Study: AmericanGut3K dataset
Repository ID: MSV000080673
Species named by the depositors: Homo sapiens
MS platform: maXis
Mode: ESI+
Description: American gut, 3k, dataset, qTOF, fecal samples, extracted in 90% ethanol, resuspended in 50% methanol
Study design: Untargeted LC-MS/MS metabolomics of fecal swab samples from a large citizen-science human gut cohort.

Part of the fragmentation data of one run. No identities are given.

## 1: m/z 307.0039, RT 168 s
Product m/z  I(rel)
92.0478      0.075
116.0686     0.102
157.8755     0.106
160.9890     0.096
176.9642     0.085
182.0615     0.065
195.8810     0.082
199.1787     0.082
205.0149     0.089
208.8852     0.075
220.9054     0.055
229.9074     0.061
245.1733     0.058
253.8789     0.078
254.8867     0.085
263.2249     0.078
268.9250     0.119
269.9100     0.075
272.0625     0.078
272.8588     0.068
283.8678     0.075
298.0342     0.055
302.9709     0.061
304.9911     0.167
305.1577     0.065
307.0045     1.000

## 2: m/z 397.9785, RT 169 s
Product m/z  I(rel)
106.0531     0.094
113.8509     0.077
113.9652     0.074
115.9592     1.000
133.9704     0.188
149.0624     0.077
156.0140     0.082
157.9621     0.082
204.9506     0.077
223.9563     0.074
225.9475     0.082
235.1009     0.114
243.9366     0.082
265.9785     0.085
295.9821     0.091
309.9667     0.074
313.9438     0.085
322.9770     0.151
333.1947     0.085
333.9546     0.142
335.9806     0.097
337.1723     0.094
344.9582     0.077
344.9959     0.077
346.9957     0.230
347.9814     0.153
356.9542     0.085
361.0566     0.074
366.9976     0.525
368.0005     0.364
373.9673     0.122
374.9626     0.153
376.0000     0.102
376.9435     0.080
377.0025     0.619
387.0016     0.080

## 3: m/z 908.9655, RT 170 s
Product m/z  I(rel)
106.0520     0.038
130.0639     0.035
140.0157     0.120
156.0128     0.068
184.0748     0.133
267.0102     0.063
356.9521     0.042
374.9141     0.031
374.9616     0.031
392.9270     0.039
477.9485     0.031
485.9577     0.044
620.9600     0.057
622.0330     0.043
622.9542     1.000
623.9565     0.297
624.9530     0.670
625.9554     0.226
626.9513     0.243
627.9541     0.061
628.9442     0.039
640.9777     0.032
642.9551     0.032

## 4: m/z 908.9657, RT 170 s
Product m/z  I(rel)
106.0530     0.043
140.0177     0.139
156.0118     0.053
184.0739     0.117
269.0076     0.034
392.9278     0.056
469.9482     0.033
484.9510     0.034
487.9578     0.038
620.9666     0.035
621.9504     0.042
622.0256     0.060
622.8650     0.046
622.9528     1.000
623.9557     0.302
624.9517     0.933
625.9536     0.250
626.9485     0.429
627.9464     0.047
628.9415     0.042
640.9666     0.047
642.9685     0.030

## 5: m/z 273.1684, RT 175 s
Product m/z  I(rel)
108.0424     0.100
113.0952     0.054
117.0686     0.058
133.0340     0.069
140.9116     0.052
156.0127     0.131
159.0082     0.042
164.9966     0.031
168.0227     0.050
174.8980     0.075
177.1219     0.048
182.0845     0.040
188.9794     0.087
198.9559     0.056
205.9353     0.031
210.9116     0.063
220.9005     0.031
226.0473     0.048
230.8725     0.040
230.8941     0.060
248.9054     0.083
249.8799     0.040
251.0940     0.037
254.8588     0.054
258.9606     0.069
259.9044     0.040
273.1652     1.000

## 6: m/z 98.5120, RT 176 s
Product m/z  I(rel)
77.9996      0.342
80.0961      0.036
80.9739      0.059
87.0047      1.000
96.0096      0.168
97.0075      0.147

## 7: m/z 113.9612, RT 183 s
Product m/z  I(rel)
75.0262      0.015
89.9990      0.016
90.9475      0.420
91.9488      0.028
91.9985      0.018
99.0051      0.017
100.9433     0.345
103.0060     0.014
106.0033     0.013
113.9637     1.000

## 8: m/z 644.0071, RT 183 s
Product m/z  I(rel)
139.0168     0.048
161.0948     0.041
190.8817     0.046
222.8392     0.070
235.8328     0.052
237.1136     0.056
268.9967     0.035
350.9459     0.035
354.0448     0.039
372.2236     0.050
380.7387     0.052
396.2176     0.044
437.7541     0.085
438.8237     0.042
452.8521     0.039
455.9857     0.037
478.2622     0.064
482.0584     0.054
494.1702     0.108
498.9445     0.037
522.7103     0.048
522.7789     0.056
555.3375     0.062
561.2608     0.058
574.6685     0.056
575.8784     0.050
583.2908     0.037
584.6063     0.041
588.0291     0.081
615.7701     0.039
619.9464     0.041
632.8994     0.060
641.2897     0.124
641.4981     0.046
642.2987     0.083
644.0090     1.000

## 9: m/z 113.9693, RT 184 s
Product m/z  I(rel)
90.9473      1.000
91.9480      0.041
100.9432     0.708
101.9436     0.043
108.9589     0.056

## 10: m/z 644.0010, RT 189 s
Product m/z  I(rel)
138.0295     0.326
181.0315     0.184
205.0578     0.204
218.9151     0.204
239.0296     0.306
286.9564     0.235
289.0833     0.337
290.0572     0.255
317.9403     0.204
322.7576     0.204
350.6581     0.204
368.7046     0.224
397.7475     0.204
412.9661     0.184
413.7141     0.347
415.9866     0.408
434.8701     0.235
459.8373     0.224
480.9326     0.214
493.5100     0.204
500.5983     0.265
504.7279     0.235
510.7458     0.184
520.6032     0.326
536.3867     0.235
552.2931     0.286
557.3099     0.214
559.3864     0.224
562.9609     0.194
567.0645     0.306
602.0306     0.306
603.7522     0.275
608.7711     0.357
619.9407     0.235
622.0242     0.378
641.0034     1.000

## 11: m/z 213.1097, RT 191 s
Product m/z  I(rel)
84.9593      0.059
98.0027      0.056
113.9547     0.054
125.9855     0.149
131.9306     0.295
149.9408     0.044
155.0192     0.081
155.8852     0.046
171.9716     0.066
172.9570     0.073
188.9226     0.056
192.0461     0.081
195.1387     0.059
196.9438     0.100
213.1099     1.000

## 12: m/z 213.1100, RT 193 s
Product m/z  I(rel)
99.9865      0.086
113.9713     0.065
115.9719     0.068
116.9604     0.083
129.0543     0.089
131.9302     0.705
139.0531     0.102
144.1188     0.083
149.9356     0.105
172.9604     0.169
177.1149     0.062
177.9109     0.065
184.0225     0.068
188.8802     0.077
189.9662     0.071
194.9037     0.092
195.1222     0.049
195.9149     0.049
196.0971     0.080
200.9091     0.083
213.1082     1.000

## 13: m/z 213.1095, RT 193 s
Product m/z  I(rel)
129.9314     0.045
131.9286     0.385
133.9231     0.037
141.9533     0.032
143.9958     0.050
149.9366     0.173
160.9333     0.045
162.0033     0.040
172.9136     0.053
172.9551     0.095
188.9815     0.048
193.0380     0.033
194.0524     0.095
195.1191     0.051
195.8067     0.040
205.0144     0.040
213.1096     1.000

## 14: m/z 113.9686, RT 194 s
Product m/z  I(rel)
74.9321      0.036
90.9472      1.000
91.9476      0.066
99.9594      0.031
100.9425     0.492
104.9245     0.041

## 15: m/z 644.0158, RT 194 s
Product m/z  I(rel)
117.0712     0.083
170.8084     0.057
171.2203     0.060
252.9161     0.097
254.9279     0.077
269.0755     0.060
291.1241     0.057
302.8427     0.077
333.7684     0.070
344.0180     0.083
365.8858     0.057
367.8784     0.070
373.9720     0.067
379.6946     0.087
406.7637     0.123
444.7198     0.100
457.0071     0.073
459.9906     0.093
465.9085     0.077
474.8960     0.103
479.7556     0.100
537.0989     0.073
544.9607     0.063
547.7975     0.087
568.5947     0.060
570.1223     0.070
573.9854     0.097
582.2864     0.060
583.2168     0.080
600.8871     0.073
600.9688     0.073
601.8772     0.063
608.1823     0.087
641.0117     0.090
641.9838     0.077
644.0117     1.000

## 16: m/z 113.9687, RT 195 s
Product m/z  I(rel)
90.9472      1.000
91.9475      0.038
100.9425     0.410
108.9585     0.091

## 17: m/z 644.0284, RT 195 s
Product m/z  I(rel)
80.9469      0.562
167.9456     0.666
178.9737     0.625
188.9165     0.417
208.9201     0.438
226.9187     0.771
231.0345     0.500
354.7015     0.396
372.7892     0.709
373.8415     0.417
378.8042     0.438
381.0382     0.417
414.7481     0.562
417.6936     0.417
437.9474     0.521
442.8007     0.646
467.7153     0.479
482.2314     0.687
498.7524     0.417
506.7909     0.458
511.7498     0.500
515.7750     0.500
528.6995     0.438
536.0863     0.625
563.8932     0.458
565.9888     0.396
566.6960     0.479
577.6373     1.000
580.8273     0.562
589.0909     0.479
589.6318     0.458
594.9427     0.875
602.0209     0.438
603.0145     0.438
618.5469     0.479
619.8588     0.666

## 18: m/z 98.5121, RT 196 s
Product m/z  I(rel)
77.9990      0.540
87.0034      1.000
88.0069      0.160
89.9658      0.096
96.0095      0.251

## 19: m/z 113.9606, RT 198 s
Product m/z  I(rel)
90.9475      0.422
91.9454      0.020
93.0060      0.013
100.9427     0.335
101.9406     0.014
108.9570     0.027
113.9635     1.000

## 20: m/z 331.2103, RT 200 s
Product m/z  I(rel)
84.9610      0.025
87.0395      0.040
115.9595     0.074
133.9689     0.029
168.1100     0.031
172.8629     0.072
187.8896     0.031
190.8767     0.047
193.8596     0.028
200.8590     0.029
218.8700     0.036
226.8935     0.051
228.8481     0.032
228.8683     0.058
236.8368     0.027
241.0928     0.038
244.0039     0.036
246.8629     0.122
259.0410     0.029
264.8757     0.027
273.9584     0.032
274.8045     0.040
276.8124     0.028
278.9100     0.035
282.8837     0.118
283.8675     0.027
288.0784     0.039
289.9851     0.031
291.0558     0.044
293.0764     0.055
306.0763     0.029
307.8491     0.029
308.0493     0.028
309.8728     0.034
317.7900     0.043
331.2090     1.000

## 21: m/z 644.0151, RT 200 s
Product m/z  I(rel)
141.9569     0.065
168.1069     0.071
175.9795     0.094
221.0286     0.074
232.9258     0.065
242.9335     0.068
246.8611     0.077
251.9005     0.068
254.0971     0.071
257.0094     0.086
268.7900     0.089
296.8431     0.071
307.8098     0.062
316.8145     0.065
319.1989     0.065
334.9600     0.068
350.7345     0.068
378.9669     0.065
392.1581     0.086
411.3562     0.118
451.9110     0.065
472.7813     0.091
473.2458     0.100
481.2067     0.094
541.0754     0.089
552.2618     0.071
566.5950     0.077
567.8015     0.083
580.6784     0.103
590.8790     0.106
591.2859     0.077
602.0115     0.103
622.0267     0.109
641.0228     0.180
641.5080     0.168
644.0125     1.000

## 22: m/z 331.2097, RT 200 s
Product m/z  I(rel)
146.8830     0.030
157.8718     0.030
173.8746     0.035
174.1168     0.026
175.0196     0.026
196.8833     0.031
201.9793     0.027
202.8671     0.042
202.8932     0.026
205.0156     0.026
210.9153     0.027
215.0888     0.026
215.1285     0.029
218.8372     0.030
226.8731     0.030
227.2040     0.066
236.8303     0.029
236.8714     0.061
239.0001     0.033
246.0510     0.026
246.8615     0.099
264.8771     0.111
269.8553     0.029
270.8532     0.033
282.8760     0.048
287.9698     0.046
289.0420     0.029
290.0378     0.026
302.0017     0.037
307.1278     0.032
308.3578     0.032
310.8530     0.030
313.0612     0.030
318.1354     0.035
329.1971     0.124
331.2101     1.000

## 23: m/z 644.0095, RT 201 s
Product m/z  I(rel)
118.0744     0.037
141.0000     0.035
235.9356     0.046
238.8719     0.057
243.9442     0.043
285.7578     0.041
290.7973     0.037
352.8572     0.052
352.9374     0.043
363.8124     0.033
415.7350     0.043
445.2009     0.035
446.1368     0.035
468.7372     0.054
469.2537     0.041
476.0206     0.048
476.4671     0.041
507.9373     0.043
540.0137     0.048
543.0886     0.048
543.8929     0.043
544.3247     0.044
545.3593     0.035
560.7097     0.043
568.6684     0.037
574.2765     0.050
582.0124     0.041
587.9645     0.052
603.0272     0.057
604.3445     0.057
615.4020     0.039
640.9794     0.078
641.0261     0.126
642.0695     0.041
642.3743     0.046
644.0131     1.000

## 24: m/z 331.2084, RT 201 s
Product m/z  I(rel)
176.9396     0.014
180.9547     0.021
192.9016     0.016
196.0825     0.023
200.8666     0.022
201.8622     0.018
205.0850     0.016
218.8700     0.017
227.2006     0.015
228.8724     0.017
230.8732     0.015
230.8927     0.014
233.9845     0.023
238.8377     0.016
244.8813     0.018
246.8626     0.033
247.8644     0.018
248.9079     0.016
250.8561     0.015
265.8188     0.014
265.8719     0.026
266.8712     0.014
271.0487     0.014
282.8836     0.055
284.8911     0.017
286.9709     0.018
303.9662     0.020
308.0089     0.018
308.8978     0.025
309.8779     0.042
311.2040     0.016
313.2663     0.016
329.1523     0.017
329.1926     0.145
329.3543     0.019
331.2100     1.000

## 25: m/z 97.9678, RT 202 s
Product m/z  I(rel)
77.9978      0.154
78.9988      0.069
82.9972      0.138
84.9463      0.049
86.0054      0.053
87.0037      1.000
88.0015      0.059
89.0028      0.063
96.0103      0.219
97.9650      0.118

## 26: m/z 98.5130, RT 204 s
Product m/z  I(rel)
77.9989      0.489
79.0279      0.039
79.0703      0.038
82.9967      0.109
86.0056      0.154
87.0040      1.000
88.0033      0.112
90.9448      0.099
91.9952      0.049
96.0078      0.175
97.0029      0.109

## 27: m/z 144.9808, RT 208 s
Product m/z  I(rel)
84.9623      0.067
114.9451     0.048
121.9656     1.000
125.0233     0.095
127.9738     0.040
128.9612     0.067
131.9615     0.829
132.0232     0.046
133.9587     0.081
136.1592     0.085
144.9807     0.472

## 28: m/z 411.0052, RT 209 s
Product m/z  I(rel)
106.0616     0.064
136.9819     0.083
140.0150     0.152
141.0175     0.065
172.0882     0.076
195.9803     0.103
213.9900     0.107
215.9772     0.091
217.9948     0.067
228.0075     0.555
229.0234     0.064
232.0168     0.085
237.9992     0.140
239.0024     0.095
241.0223     0.067
241.9856     0.253
246.0223     0.124
271.0245     0.155
277.9615     0.067
297.0299     0.071
301.0439     0.201
303.0547     0.064
306.0474     0.067
327.0547     0.152
335.0497     0.065
337.0620     0.076
365.0287     0.098
367.0143     0.746
368.0213     0.173
373.0014     0.182
374.0184     0.068
383.0127     0.415
384.0136     0.128
385.0375     0.085
391.0114     0.141
411.0071     1.000

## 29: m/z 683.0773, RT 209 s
Product m/z  I(rel)
156.0766     0.081
204.1143     0.070
211.9992     0.043
230.0263     0.040
233.9913     0.049
234.0181     0.040
236.9990     0.046
246.1105     0.049
252.0168     0.073
262.0012     0.041
272.0321     0.050
309.0395     0.204
311.0384     0.063
311.0807     0.146
312.0267     0.048
321.0119     0.079
327.0513     0.417
328.0702     0.053
329.0489     0.304
330.0554     0.112
337.0457     0.299
339.0464     0.070
373.0021     0.801
374.0064     0.090
374.9979     0.360
376.0104     0.101
376.2623     0.040
391.0122     1.000
392.0189     0.149
393.0096     0.527
393.1135     0.038
617.1047     0.063
620.1086     0.044
665.0541     0.046
681.0771     0.038
683.0760     0.517

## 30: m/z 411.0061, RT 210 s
Product m/z  I(rel)
106.0660     0.079
140.0167     0.122
156.0127     0.059
177.9686     0.053
195.9768     0.107
214.0039     0.056
218.9951     0.060
225.9498     0.123
225.9919     0.052
228.0068     0.442
232.0166     0.071
238.0019     0.189
241.0239     0.090
241.9345     0.081
242.0126     0.056
242.9908     0.093
246.0185     0.088
257.0080     0.087
269.0064     0.079
271.0264     0.066
301.0388     0.106
303.0252     0.080
311.0835     0.052
317.0382     0.073
319.0482     0.103
333.0361     0.164
349.0286     0.113
365.0045     0.120
367.0128     0.781
368.0158     0.192
381.0074     0.059
383.0103     0.323
384.0107     0.088
391.0145     0.064
409.0079     0.078
411.0056     1.000

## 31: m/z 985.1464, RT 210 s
Product m/z  I(rel)
383.0059     0.038
423.0700     0.061
472.1040     0.035
519.0630     0.043
520.0711     0.042
673.0799     0.045
675.0745     1.000
676.0773     0.329
677.0739     0.195
678.0744     0.068
679.0709     0.030

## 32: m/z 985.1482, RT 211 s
Product m/z  I(rel)
241.0140     0.044
364.9982     0.057
423.0768     0.047
424.0741     0.036
457.0646     0.032
519.0555     0.065
520.0868     0.040
537.0712     0.050
673.0824     0.066
674.0804     0.033
675.0734     1.000
676.0792     0.341
677.0732     0.226
679.0626     0.054

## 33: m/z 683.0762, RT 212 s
Product m/z  I(rel)
133.9277     0.073
164.9993     0.137
172.0697     0.098
172.0892     0.073
192.9994     0.078
197.9909     0.070
230.0927     0.076
243.9899     0.070
257.9877     0.092
277.8811     0.070
281.8944     0.087
309.0384     0.185
310.0394     0.076
311.0494     0.073
312.8456     0.073
327.0491     0.331
337.0486     0.227
372.1100     0.078
373.0061     0.401
374.9944     0.095
391.0167     1.000
392.0229     0.120
393.0110     0.361
394.0030     0.073
441.7895     0.101
494.8966     0.084
500.0087     0.090
510.9434     0.092
511.8993     0.104
534.7167     0.106
568.9760     0.084
587.5005     0.078
595.8719     0.073
600.3826     0.087
622.0167     0.081
683.0814     0.297

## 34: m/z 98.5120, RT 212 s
Product m/z  I(rel)
77.9952      0.072
82.9957      0.100
87.0032      1.000
88.0040      0.083
90.9473      0.072
96.0094      0.427
96.9961      0.078

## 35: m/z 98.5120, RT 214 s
Product m/z  I(rel)
77.9995      0.316
82.9428      0.059
82.9955      0.136
87.0039      1.000
88.0008      0.072
90.9456      0.138
95.0112      0.094
96.0088      0.353
97.0119      0.094

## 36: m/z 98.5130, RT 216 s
Product m/z  I(rel)
77.9988      0.208
87.0040      1.000
88.0108      0.047
96.0097      0.332
97.0096      0.061

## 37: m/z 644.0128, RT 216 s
Product m/z  I(rel)
115.9625     0.173
231.0075     0.069
268.0272     0.066
270.9952     0.066
286.8402     0.075
309.8433     0.063
326.0398     0.098
337.1508     0.066
365.3793     0.075
384.0254     0.072
394.2990     0.066
401.9790     0.058
404.7520     0.058
413.2091     0.072
418.9751     0.069
435.1848     0.092
449.8102     0.081
471.6584     0.098
504.8099     0.104
532.8325     0.086
555.8383     0.078
562.0161     0.066
562.2764     0.063
574.3550     0.066
579.8007     0.069
585.1555     0.066
592.1528     0.095
593.1943     0.061
599.9571     0.086
602.0223     0.069
618.9966     0.078
622.0292     0.144
627.4357     0.118
641.0118     0.092
642.0120     0.092
644.0109     1.000

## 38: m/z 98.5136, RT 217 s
Product m/z  I(rel)
77.9981      0.295
82.9967      0.393
87.0041      1.000
88.0066      0.200
89.0044      0.108
90.9470      0.146
95.0154      0.102
96.0091      0.183
97.0089      0.095

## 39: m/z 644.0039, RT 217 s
Product m/z  I(rel)
147.9630     0.066
168.9476     0.066
225.9316     0.082
256.9032     0.063
264.0430     0.061
277.0812     0.063
378.9188     0.069
382.6782     0.063
383.0372     0.074
389.8592     0.079
414.2907     0.071
447.2014     0.074
463.1022     0.069
465.2617     0.069
468.9102     0.063
469.7566     0.077
472.8156     0.098
493.1528     0.069
494.6884     0.069
507.1996     0.063
507.8138     0.135
518.0064     0.082
519.6665     0.103
522.5942     0.098
536.3004     0.079
553.9745     0.103
560.4319     0.103
566.2419     0.063
566.8876     0.063
601.0718     0.092
602.0039     0.111
604.6729     0.079
622.1072     0.069
627.4253     0.090
641.0123     0.113
644.0132     1.000

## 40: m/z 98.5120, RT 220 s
Product m/z  I(rel)
77.9984      0.291
78.9997      0.112
79.9986      0.035
86.0061      0.033
86.8657      0.048
87.0044      1.000
87.0313      0.030
88.0079      0.033
89.0041      0.059
90.9635      0.030
91.9239      0.038
96.0093      0.485
96.9986      0.033
97.0108      0.051
